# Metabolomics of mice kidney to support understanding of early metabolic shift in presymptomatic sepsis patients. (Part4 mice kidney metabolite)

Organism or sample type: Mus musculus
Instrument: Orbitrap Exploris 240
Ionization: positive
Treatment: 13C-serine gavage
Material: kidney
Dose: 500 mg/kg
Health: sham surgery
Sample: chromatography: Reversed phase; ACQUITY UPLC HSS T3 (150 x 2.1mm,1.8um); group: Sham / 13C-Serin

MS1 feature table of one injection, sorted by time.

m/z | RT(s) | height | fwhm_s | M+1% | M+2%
320.174 | 330 | 6.7e5 | 3 | - | -
288.192 | 330 | 4.4e5 | 3 | - | -
267.098 | 330 | 4.1e5 | 3 | - | -
332.170 | 330 | 3.9e5 | 3 | - | -
172.097 | 330 | 2.9e5 | 3 | - | -
133.061 | 330 | 2.3e5 | 3 | - | -
138.092 | 330 | 2.2e5 | 2 | - | -
310.140 | 330 | 2.1e5 | 3 | - | -
158.100 | 330 | 1.8e5 | 5 | - | -
120.044 | 330 | 1.3e5 | 3 | - | -
219.134 | 331 | 8.2e5 | 3 | - | -
354.115 | 331 | 8.0e5 | 3 | 13 | -
274.140 | 331 | 3.6e5 | 3 | - | -
274.061 | 331 | 1.4e6 | 3 | 10 | 9
231.134 | 331 | 1.3e6 | 3 | 12 | -
401.185 | 331 | 1.1e6 | 3 | 20 | 17
573.306 | 331 | 8.1e5 | 3 | - | -
156.104 | 331 | 7.9e5 | 3 | - | -
347.266 | 331 | 7.1e5 | 3 | - | -
746.436 | 331 | 7.0e5 | 3 | - | -
137.087 | 331 | 6.4e5 | 3 | - | -
126.118 | 331 | 6.4e5 | 3 | - | -
596.295 | 331 | 5.4e5 | 3 | - | -
175.134 | 331 | 4.3e5 | 3 | - | -
354.202 | 331 | 4.1e5 | 3 | - | -
387.271 | 331 | 3.3e5 | 3 | - | -
109.092 | 331 | 2.4e5 | 3 | - | -
446.182 | 331 | 2.4e5 | 3 | - | -
822.343 | 331 | 2.2e5 | 3 | - | -
155.097 | 331 | 2.0e5 | 3 | - | -
136.081 | 331 | 1.9e5 | 3 | - | -
423.167 | 331 | 1.8e5 | 3 | - | -
195.112 | 331 | 1.8e5 | 3 | - | -
530.946 | 331 | 1.8e5 | 3 | 67 | -
400.177 | 331 | 1.6e5 | 3 | - | -
113.087 | 331 | 1.5e5 | 3 | - | -
129.128 | 331 | 1.4e5 | 3 | - | -
258.089 | 331 | 1.4e5 | 3 | - | -
110.098 | 331 | 1.4e5 | 3 | - | -
370.208 | 331 | 1.3e5 | 3 | - | -
108.086 | 331 | 1.3e5 | 3 | - | -
359.228 | 331 | 1.3e5 | 4 | - | -
221.095 | 332 | 1.4e6 | 3 | - | -
359.240 | 332 | 9.5e5 | 3 | 15 | -
360.214 | 332 | 8.7e5 | 3 | 41 | -
302.160 | 332 | 8.0e5 | 3 | 16 | -
274.212 | 332 | 6.1e5 | 3 | - | -
104.053 | 332 | 4.1e5 | 3 | - | -
521.252 | 332 | 3.4e5 | 2 | - | -
565.338 | 332 | 2.5e5 | 3 | - | -
265.080 | 332 | 2.1e5 | 3 | - | -
276.155 | 332 | 2.1e5 | 3 | - | -
172.124 | 332 | 1.7e5 | 3 | - | -
567.877 | 332 | 1.6e5 | 3 | 106 | -
251.106 | 333 | 6.9e5 | 2 | - | -
290.171 | 333 | 4.2e5 | 5 | - | -
298.115 | 333 | 4.0e5 | 3 | - | -
551.258 | 333 | 2.7e5 | 3 | - | -
171.113 | 333 | 2.4e5 | 5 | - | -
272.160 | 333 | 1.5e5 | 5 | - | -
334.186 | 333 | 1.4e6 | 3 | 16 | -
215.139 | 333 | 1.2e6 | 6 | 10 | -
134.081 | 333 | 9.0e5 | 3 | - | -
227.139 | 333 | 8.5e5 | 3 | - | -
393.169 | 333 | 4.7e5 | 3 | - | -
558.214 | 333 | 4.2e5 | 3 | - | -
209.102 | 333 | 3.1e5 | 3 | - | -
373.281 | 333 | 3.0e5 | 3 | - | -
393.135 | 333 | 2.3e5 | 3 | - | -
557.207 | 333 | 2.0e5 | 2 | - | -
131.049 | 334 | 1.3e6 | 3 | 9 | -
266.011 | 334 | 1.2e6 | 3 | 10 | 8
385.085 | 334 | 1.1e6 | 3 | 18 | -
418.266 | 334 | 8.1e5 | 3 | - | -
103.054 | 334 | 5.4e5 | 3 | - | -
490.215 | 334 | 3.8e5 | 3 | - | -
549.155 | 334 | 3.5e5 | 3 | - | -
375.224 | 334 | 3.4e5 | 3 | - | -
167.083 | 334 | 2.3e5 | 3 | - | -
107.049 | 334 | 2.1e5 | 3 | - | -
208.133 | 334 | 2.1e5 | 7 | - | -
407.209 | 334 | 2.0e5 | 3 | 52 | -
407.066 | 334 | 1.6e5 | 3 | - | -
317.182 | 334 | 1.5e5 | 5 | - | -
121.078 | 334 | 1.4e5 | 3 | - | -
421.256 | 334 | 1.4e5 | 3 | - | -
389.239 | 334 | 1.4e5 | 3 | - | -
188.092 | 335 | 6.2e5 | 3 | - | -
246.145 | 335 | 3.5e5 | 3 | - | -
361.208 | 335 | 2.9e5 | 3 | - | -
247.111 | 335 | 2.8e5 | 3 | - | -
184.170 | 335 | 1.9e5 | 3 | - | -
418.753 | 335 | 1.0e6 | 3 | 42 | -
384.772 | 335 | 5.3e5 | 3 | 51 | -
479.225 | 335 | 3.2e5 | 3 | - | -
436.255 | 335 | 2.9e5 | 3 | - | -
402.235 | 335 | 2.5e5 | 3 | - | -
361.245 | 335 | 2.3e5 | 4 | - | -
271.109 | 335 | 2.0e5 | 3 | - | -
150.058 | 335 | 2.0e5 | 3 | - | -
643.391 | 336 | 8.8e5 | 3 | 70 | -
468.257 | 336 | 6.0e5 | 3 | - | -
300.217 | 336 | 4.3e5 | 3 | - | -
429.264 | 336 | 4.0e5 | 3 | 77 | -
221.170 | 336 | 2.7e5 | 3 | - | -
417.246 | 336 | 2.5e5 | 3 | - | -
322.681 | 336 | 2.1e5 | 3 | - | -
288.192 | 337 | 2.3e5 | 3 | - | -
487.324 | 337 | 1.5e5 | 3 | - | -
260.160 | 337 | 1.2e6 | 3 | 9 | -
242.150 | 337 | 3.0e5 | 3 | - | -
222.149 | 337 | 2.5e5 | 4 | - | -
416.262 | 337 | 1.8e5 | 3 | - | -
282.142 | 337 | 1.4e5 | 3 | - | -
318.166 | 337 | 1.3e5 | 3 | - | -
316.212 | 338 | 1.3e6 | 3 | 18 | -
118.086 | 338 | 9.6e5 | 12 | - | -
302.219 | 338 | 5.5e5 | 3 | 12 | -
80.049 | 338 | 5.4e5 | 14 | - | -
283.129 | 338 | 4.1e5 | 3 | - | -
132.102 | 338 | 3.3e5 | 7 | - | -
157.133 | 338 | 2.0e5 | 3 | - | -
221.092 | 338 | 1.7e5 | 7 | - | -
331.198 | 338 | 1.4e5 | 7 | - | -
467.348 | 338 | 1.4e5 | 3 | - | -
275.100 | 339 | 6.0e5 | 3 | - | -
399.266 | 339 | 4.7e5 | 3 | 35 | -
136.076 | 339 | 2.3e5 | 3 | - | -
320.182 | 339 | 2.3e5 | 3 | - | -
344.685 | 339 | 2.0e5 | 3 | 32 | -
342.164 | 339 | 1.7e5 | 3 | - | -
290.171 | 339 | 1.4e5 | 3 | - | -
154.061 | 339 | 1.4e5 | 3 | - | -
295.129 | 339 | 2.3e5 | 3 | - | -
331.234 | 339 | 1.7e5 | 3 | - | -
465.743 | 339 | 1.5e5 | 3 | 60 | -
229.118 | 339 | 1.3e5 | 3 | - | -
89.060 | 340 | 1.1e6 | 3 | 4 | -
133.086 | 340 | 1.0e6 | 3 | 8 | -
217.105 | 340 | 4.7e5 | 3 | - | -
177.112 | 340 | 3.9e5 | 3 | - | -
332.171 | 340 | 2.9e5 | 3 | - | -
286.176 | 340 | 2.3e5 | 3 | - | -
406.753 | 340 | 1.7e5 | 4 | 40 | -
409.245 | 340 | 1.5e5 | 4 | - | -
319.140 | 340 | 1.5e5 | 2 | - | -
303.131 | 340 | 1.3e5 | 2 | - | -
449.790 | 341 | 4.2e5 | 3 | 43 | -
549.781 | 341 | 3.6e5 | 3 | 62 | -
241.116 | 341 | 3.4e5 | 3 | - | -
189.123 | 341 | 3.2e5 | 3 | - | -
529.310 | 341 | 2.9e5 | 3 | 24 | -
536.805 | 341 | 2.3e5 | 3 | 51 | -
377.146 | 341 | 9.3e5 | 3 | 19 | -
494.261 | 341 | 8.3e5 | 3 | 21 | -
399.186 | 341 | 3.7e5 | 3 | - | -
137.046 | 341 | 3.7e5 | 3 | - | -
375.729 | 341 | 3.2e5 | 3 | 56 | -
377.203 | 341 | 3.2e5 | 3 | - | -
251.078 | 341 | 2.9e5 | 3 | - | -
324.156 | 341 | 2.6e5 | 3 | - | -
292.133 | 341 | 2.4e5 | 3 | - | -
241.215 | 341 | 2.3e5 | 3 | - | -
173.129 | 341 | 1.9e5 | 3 | - | -
389.251 | 341 | 1.6e5 | 3 | - | -
201.123 | 341 | 1.5e5 | 4 | - | -
273.060 | 341 | 1.4e5 | 2 | - | -
143.118 | 341 | 1.4e5 | 3 | - | -
343.240 | 341 | 1.3e5 | 3 | - | -
437.251 | 342 | 4.8e5 | 3 | - | -
100.076 | 342 | 4.4e5 | 5 | - | -
494.746 | 342 | 2.3e5 | 3 | - | -
345.250 | 342 | 1.7e5 | 3 | - | -
373.208 | 342 | 1.5e5 | 4 | - | -
347.680 | 342 | 1.3e5 | 3 | - | -
229.663 | 343 | 2.8e5 | 3 | - | -
286.182 | 344 | 1.0e6 | 3 | 28 | -
233.150 | 344 | 7.1e5 | 3 | - | -
373.281 | 344 | 4.4e5 | 3 | 20 | -
104.071 | 344 | 2.7e5 | 3 | - | -
611.388 | 344 | 1.8e5 | 3 | - | -
604.219 | 344 | 1.7e5 | 3 | - | -
348.177 | 344 | 1.4e5 | 3 | - | -
457.278 | 344 | 1.4e5 | 4 | 61 | -
379.234 | 344 | 1.3e5 | 3 | - | -
246.145 | 344 | 1.3e6 | 3 | 13 | -
72.081 | 344 | 6.6e5 | 3 | - | -
225.121 | 344 | 6.5e5 | 3 | - | -
371.265 | 344 | 5.7e5 | 3 | - | -
186.136 | 344 | 2.8e5 | 3 | 17 | -
229.118 | 344 | 2.7e5 | 3 | - | -
268.127 | 344 | 2.0e5 | 3 | - | -
275.160 | 344 | 1.6e5 | 3 | - | -
315.109 | 344 | 1.3e5 | 3 | - | -
179.091 | 344 | 1.3e5 | 3 | - | -
357.747 | 345 | 7.4e5 | 3 | 34 | -
256.850 | 345 | 7.3e5 | 3 | 44 | -
300.202 | 345 | 2.8e5 | 3 | - | -
283.175 | 345 | 1.9e5 | 3 | - | -
442.266 | 345 | 1.8e5 | 3 | - | -
